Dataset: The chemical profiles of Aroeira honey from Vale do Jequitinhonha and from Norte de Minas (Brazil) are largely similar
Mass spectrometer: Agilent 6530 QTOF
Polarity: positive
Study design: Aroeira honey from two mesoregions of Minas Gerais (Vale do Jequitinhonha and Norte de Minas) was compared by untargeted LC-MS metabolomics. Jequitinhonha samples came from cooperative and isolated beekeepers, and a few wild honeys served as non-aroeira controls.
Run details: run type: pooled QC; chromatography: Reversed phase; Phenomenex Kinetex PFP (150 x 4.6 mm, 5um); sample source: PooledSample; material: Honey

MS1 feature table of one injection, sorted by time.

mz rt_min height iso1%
577.110 2.71 1.2e3 -
145.009 2.72 3.9e3 -
234.990 2.72 3.6e3 -
354.106 2.72 3.5e3 44
171.022 2.72 2.4e3 -
271.042 2.72 2.2e3 -
283.039 2.72 1.9e3 -
332.966 2.72 1.9e3 -
614.684 2.72 1.8e3 -
351.019 2.72 1.8e3 -
137.018 2.72 1.8e3 -
265.022 2.72 1.4e3 -
141.060 2.72 1.2e3 -
202.107 2.72 1.0e3 -
198.969 2.73 3.8e3 -
369.029 2.73 3.5e3 -
331.061 2.73 3.2e3 -
280.097 2.73 2.3e3 -
203.093 2.73 2.1e3 -
241.028 2.73 2.1e3 -
301.050 2.73 2.1e3 -
275.067 2.73 1.7e3 -
265.050 2.73 1.7e3 -
127.072 2.73 1.5e3 -
821.161 2.73 1.4e3 -
273.029 2.73 1.2e3 -
333.074 2.73 1.2e3 -
206.978 2.73 1.2e3 -
441.089 2.73 1.1e3 -
247.040 2.74 4.5e3 -
182.997 2.74 4.1e3 -
277.050 2.74 3.9e3 -
533.157 2.74 2.5e3 -
495.020 2.74 2.4e3 -
295.011 2.74 2.4e3 -
199.020 2.74 2.2e3 -
121.030 2.74 2.0e3 -
759.162 2.74 1.8e3 -
279.001 2.74 1.7e3 -
272.966 2.74 1.6e3 -
361.163 2.74 1.4e3 -
463.073 2.74 1.3e3 -
423.078 2.74 1.2e3 -
106.065 2.75 4.5e3 -
369.031 2.75 3.2e3 -
282.073 2.75 2.0e3 -
101.008 2.75 1.7e3 -
131.089 2.75 1.6e3 -
156.021 2.75 1.3e3 -
179.069 2.75 1.1e3 -
129.016 2.75 1.1e3 -
167.023 2.76 3.5e3 -
191.541 2.76 3.2e3 38
261.032 2.76 2.5e3 -
159.023 2.76 2.2e3 -
302.143 2.76 2.1e3 -
205.029 2.76 2.0e3 -
243.016 2.76 1.8e3 -
266.997 2.76 1.4e3 -
132.102 2.77 2.0e3 -
183.048 2.77 1.7e3 -
369.078 2.77 1.6e3 -
279.037 2.77 1.5e3 -
174.042 2.77 1.4e3 -
313.051 2.77 1.4e3 -
311.140 2.77 1.3e3 -
405.051 2.77 1.2e3 -
293.173 2.77 1.1e3 -
291.040 2.77 3.3e3 -
173.029 2.77 3.3e3 -
146.023 2.77 2.7e3 -
433.020 2.77 2.7e3 -
136.046 2.77 2.0e3 -
121.028 2.77 1.8e3 -
379.029 2.77 1.5e3 -
274.131 2.77 1.5e3 -
205.062 2.77 1.5e3 -
533.152 2.77 1.2e3 -
174.969 2.78 4.3e3 -
126.948 2.78 3.9e3 -
310.148 2.78 2.2e3 -
215.550 2.78 1.4e3 -
361.159 2.78 1.2e3 -
260.045 2.78 1.1e3 -
112.076 2.79 3.7e3 -
124.992 2.79 2.7e3 -
131.018 2.79 1.5e3 -
101.006 2.79 1.5e3 -
336.101 2.79 1.5e3 -
319.146 2.79 1.3e3 -
183.025 2.79 1.3e3 -
198.050 2.79 1.3e3 -
416.168 2.79 1.2e3 -
147.083 2.79 1.2e3 -
309.010 2.79 1.1e3 -
143.019 2.80 4.6e3 -
158.082 2.80 2.9e3 -
296.578 2.80 2.6e3 -
207.030 2.80 1.8e3 -
463.068 2.80 1.5e3 -
125.021 2.81 4.7e3 -
321.050 2.81 2.5e3 -
175.020 2.81 2.1e3 -
234.146 2.81 2.1e3 -
577.155 2.81 2.0e3 -
337.161 2.81 1.6e3 -
235.066 2.81 1.6e3 -
288.083 2.81 1.3e3 -
144.022 2.81 1.2e3 -
293.071 2.81 1.2e3 -
287.072 2.82 2.6e3 -
249.033 2.82 2.4e3 -
325.023 2.82 1.9e3 -
274.130 2.82 1.8e3 -
417.049 2.82 1.7e3 -
247.078 2.82 1.6e3 -
253.063 2.82 1.4e3 -
283.042 2.82 1.4e3 -
157.048 2.82 1.3e3 -
129.055 2.82 1.3e3 -
230.054 2.82 4.2e3 -
397.094 2.82 3.2e3 -
337.022 2.82 2.5e3 -
264.999 2.82 2.3e3 -
325.020 2.82 2.1e3 -
445.113 2.82 1.9e3 -
245.057 2.82 1.6e3 -
208.102 2.82 1.3e3 -
197.037 2.82 1.3e3 -
312.233 2.82 1.2e3 -
236.990 2.82 1.0e3 -
415.103 2.83 3.9e3 -
465.068 2.83 2.6e3 -
249.028 2.83 2.6e3 -
377.104 2.83 2.3e3 -
204.980 2.83 1.9e3 -
230.102 2.83 1.9e3 -
325.073 2.83 1.6e3 -
627.118 2.83 1.5e3 -
113.023 2.83 1.2e3 -
307.060 2.84 4.0e3 -
295.061 2.84 3.1e3 -
128.986 2.84 2.6e3 -
161.028 2.84 2.5e3 -
170.034 2.84 2.5e3 -
319.149 2.84 2.3e3 -
309.049 2.84 2.1e3 -
110.069 2.84 2.0e3 -
152.023 2.84 1.6e3 -
176.035 2.84 1.5e3 -
301.012 2.84 1.3e3 -
102.997 2.84 1.3e3 -
184.064 2.84 1.3e3 -
300.978 2.84 1.3e3 -
362.976 2.84 1.2e3 -
423.166 2.84 1.1e3 -
189.036 2.84 1.1e3 -
125.070 2.85 4.1e3 -
114.948 2.85 3.7e3 -
211.019 2.85 1.8e3 -
559.094 2.85 1.3e3 -
208.100 2.85 1.3e3 -
266.992 2.85 1.2e3 -
513.119 2.85 1.1e3 -
467.141 2.85 1.1e3 -
305.084 2.86 4.6e3 -
185.040 2.86 2.9e3 -
133.050 2.86 2.8e3 -
271.084 2.86 2.6e3 -
411.092 2.86 1.9e3 -
110.013 2.86 1.4e3 -
199.058 2.86 1.4e3 -
140.025 2.86 1.4e3 -
335.136 2.86 1.3e3 -
185.006 2.86 1.3e3 -
217.029 2.86 1.2e3 -
288.080 2.86 1.2e3 -
319.064 2.87 4.1e3 -
360.160 2.87 3.8e3 -
110.048 2.87 3.1e3 -
152.986 2.87 2.9e3 -
122.098 2.87 2.8e3 -
167.025 2.87 2.8e3 -
390.138 2.87 2.2e3 -
302.143 2.87 1.8e3 -
391.286 2.87 1.6e3 -
310.144 2.87 1.5e3 -
374.169 2.87 1.1e3 -
106.066 2.87 4.1e3 -
422.166 2.87 3.7e3 -
361.090 2.87 3.3e3 -
479.048 2.87 2.6e3 -
597.110 2.87 2.3e3 -
274.090 2.87 1.3e3 -
462.159 2.87 1.3e3 -
260.041 2.87 1.3e3 -
397.046 2.87 1.2e3 -
280.064 2.88 2.8e3 -
176.967 2.88 2.0e3 -
525.140 2.88 1.6e3 -
511.160 2.88 1.4e3 -
112.994 2.88 1.2e3 -
522.215 2.88 1.1e3 -
358.138 2.88 1.1e3 -
451.031 2.89 2.7e3 -
369.076 2.89 2.0e3 -
224.986 2.89 1.6e3 -
307.104 2.89 1.3e3 -
276.143 2.89 1.3e3 -
356.150 2.89 1.3e3 -
190.031 2.89 1.2e3 -
302.085 2.89 1.2e3 -
215.015 2.89 1.2e3 -
386.095 2.89 1.2e3 -
272.964 2.90 2.3e3 -
156.957 2.90 1.3e3 -
273.109 2.90 1.3e3 -
513.031 2.90 1.3e3 -
184.070 2.90 1.2e3 -
253.070 2.90 1.2e3 -
427.076 2.90 1.1e3 -
144.980 2.90 1.1e3 -
212.055 2.91 1.8e3 -
333.080 2.91 1.8e3 -
141.005 2.91 1.5e3 -
273.069 2.91 1.4e3 -
314.125 2.91 1.1e3 -
192.041 2.91 1.1e3 -
114.997 2.92 2.2e3 -
140.962 2.92 1.8e3 -
271.040 2.92 1.3e3 -
335.132 2.92 1.3e3 -
361.160 2.92 1.2e3 -
270.967 2.93 4.7e3 -
140.987 2.93 2.6e3 -
313.101 2.93 2.1e3 -
219.018 2.93 3.3e3 -
332.967 2.93 3.0e3 -
244.119 2.93 2.5e3 -
382.146 2.93 2.0e3 -
120.056 2.93 1.8e3 -
283.040 2.93 1.7e3 -
212.924 2.93 1.7e3 -
149.056 2.93 1.6e3 -
138.089 2.93 1.5e3 -
348.165 2.93 1.2e3 -
234.148 2.94 2.6e3 -
525.136 2.94 1.5e3 -
423.111 2.94 1.2e3 -
497.057 2.95 4.5e3 -
437.056 2.95 2.4e3 -
199.019 2.95 1.8e3 -
280.093 2.95 1.8e3 -
252.956 2.95 1.5e3 -
276.076 2.95 1.5e3 -
301.048 2.95 1.4e3 -
143.082 2.95 1.4e3 -
168.067 2.95 1.3e3 -
136.075 2.95 1.2e3 -
445.797 2.95 1.2e3 -
296.125 2.96 4.1e3 -
279.040 2.96 2.3e3 -
200.092 2.96 2.0e3 -
183.026 2.96 1.8e3 -
123.046 2.96 1.4e3 -
445.085 2.96 1.2e3 -
259.084 2.97 2.1e3 -
305.134 2.97 1.9e3 -
510.152 2.97 1.9e3 -
180.066 2.97 1.8e3 -
286.089 2.97 1.7e3 -
168.959 2.97 1.6e3 -
175.018 2.97 1.5e3 -
290.093 2.97 1.4e3 -
182.964 2.97 1.4e3 -
110.011 2.97 1.4e3 -
265.051 2.97 1.3e3 -
361.071 2.97 1.3e3 -
453.029 2.97 1.2e3 -
217.118 2.98 1.9e3 -
205.064 2.98 1.6e3 -
288.142 2.98 1.1e3 -
126.092 2.98 4.6e3 -
154.087 2.98 3.3e3 -
130.993 2.98 2.3e3 -
437.126 2.98 2.3e3 -
322.148 2.98 1.9e3 -
485.065 2.98 1.1e3 -
247.079 2.99 2.8e3 -
167.027 2.99 2.0e3 -
336.097 2.99 1.8e3 -
171.024 2.99 1.7e3 -
350.114 2.99 1.5e3 -
158.117 2.99 1.4e3 -
346.107 2.99 1.3e3 -
599.108 2.99 1.1e3 -
288.109 3.00 2.6e3 -
130.049 3.00 2.2e3 -
331.104 3.00 1.4e3 -
399.081 3.00 1.3e3 -
266.990 3.00 1.1e3 -
333.115 3.01 1.5e3 -
174.990 3.01 1.3e3 -
142.948 3.01 1.0e3 -
460.202 3.02 2.0e3 -
207.027 3.02 1.5e3 -
622.253 3.02 1.4e3 -
142.994 3.02 1.2e3 -
311.140 3.02 1.2e3 -
511.154 3.02 1.2e3 -
463.067 3.02 1.1e3 -
143.083 3.02 1.1e3 -
277.049 3.03 1.6e3 -
249.041 3.03 1.5e3 -
150.078 3.03 1.5e3 -
295.013 3.03 1.1e3 -
233.136 3.03 1.1e3 -
284.994 3.03 1.0e3 -
391.284 3.04 2.2e3 -
272.115 3.04 1.5e3 -
310.092 3.04 1.1e3 -
207.030 3.04 1.1e3 -
436.061 3.04 1.1e3 -
298.115 3.04 2.7e3 -
258.134 3.04 1.9e3 -
302.084 3.04 1.6e3 -
149.063 3.04 1.1e3 -
140.988 3.05 2.0e3 -
126.969 3.05 2.0e3 -
112.998 3.05 1.4e3 -
427.076 3.05 1.4e3 -
202.109 3.05 1.1e3 -
265.024 3.06 3.8e3 -
254.994 3.06 1.6e3 -
394.170 3.06 1.5e3 -
144.065 3.07 3.2e3 -
261.096 3.08 3.6e3 -
377.104 3.08 2.5e3 -
261.028 3.08 1.2e3 -
376.162 3.09 1.2e3 -
318.089 3.09 1.2e3 -
377.107 3.09 2.6e3 -
301.016 3.09 1.8e3 -
144.981 3.09 1.8e3 -
252.956 3.09 1.5e3 -
280.098 3.10 1.5e3 -
332.135 3.10 1.2e3 -
179.071 3.10 1.2e3 -
161.022 3.10 1.2e3 -
173.030 3.10 1.1e3 -
314.085 3.11 4.3e3 26
168.065 3.11 1.6e3 -
132.101 3.11 1.4e3 -
229.032 3.11 1.3e3 -
382.088 3.11 1.1e3 -
122.096 3.12 2.3e3 -
128.106 3.12 1.6e3 -
342.146 3.12 1.5e3 -
122.968 3.12 1.5e3 -
110.070 3.12 1.4e3 -
109.051 3.12 1.3e3 -
239.013 3.12 1.1e3 -
156.101 3.13 2.2e3 -
174.114 3.13 1.7e3 -
109.945 3.13 1.6e3 -
261.127 3.13 1.1e3 -
288.111 3.13 1.1e3 -
393.101 3.14 1.7e3 -
168.958 3.14 1.4e3 -
249.036 3.14 1.1e3 -
185.004 3.14 1.1e3 -
161.067 3.14 3.3e3 -
242.062 3.14 1.8e3 -
126.055 3.14 1.4e3 -
159.021 3.14 1.3e3 -
168.068 3.14 1.2e3 -
291.038 3.14 1.2e3 -
205.061 3.14 1.2e3 -
198.113 3.15 3.3e3 -
261.094 3.15 2.0e3 -
437.130 3.15 1.7e3 -
451.149 3.15 1.6e3 -
301.018 3.15 1.4e3 -
170.082 3.16 1.5e3 -
507.131 3.16 1.4e3 -
112.955 3.16 1.3e3 -
241.944 3.17 2.4e3 -
140.986 3.17 2.2e3 -
212.925 3.17 2.0e3 -
180.975 3.17 1.7e3 -
278.124 3.17 1.7e3 -
249.043 3.17 1.4e3 -
150.112 3.17 1.3e3 -
129.011 3.17 1.2e3 -
282.142 3.17 1.1e3 -
261.131 3.17 1.1e3 -
159.024 3.19 1.5e3 -
122.097 3.20 2.4e3 -
121.029 3.20 2.6e3 -
207.031 3.20 1.7e3 -
